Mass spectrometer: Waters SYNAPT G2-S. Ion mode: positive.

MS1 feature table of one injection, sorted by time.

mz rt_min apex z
217.104 0.43 3.2e2 -
305.925 0.43 1.8e2 -
219.047 0.77 6.7e2 -
364.063 0.85 4.6e2 -
228.085 0.91 8.2e2 -
112.039 0.91 6.7e2 -
221.064 0.91 5.7e2 -
199.960 0.91 4.0e2 -
223.938 0.99 9.6e2 -
108.044 0.99 8.6e2 -
172.039 0.99 8.5e2 -
159.076 0.99 8.3e2 -
140.017 0.99 6.0e2 -
156.065 0.99 5.2e2 -
173.961 0.99 4.4e2 -
123.055 1.05 8.9e2 -
122.025 1.05 8.4e2 -
221.118 1.05 7.3e2 -
209.190 1.05 7.3e2 -
269.160 1.05 7.1e2 -
313.082 1.05 6.1e2 -
209.153 1.05 4.4e2 -
363.028 1.05 3.6e2 -
376.111 1.11 8.3e2 -
227.138 1.11 7.6e2 -
187.126 1.11 4.7e2 -
154.061 1.19 8.1e2 -
169.048 1.19 8.0e2 -
156.102 1.19 8.0e2 -
280.091 1.19 6.9e2 -
191.035 1.19 6.8e2 -
176.043 1.19 6.1e2 -
182.997 1.19 4.6e2 -
161.096 1.19 4.6e2 -
196.963 1.19 3.7e2 -
379.085 1.25 8.2e2 -
281.073 1.25 5.4e2 -
185.067 1.25 5.3e2 -
266.044 1.25 5.3e2 -
357.104 1.25 4.5e2 -
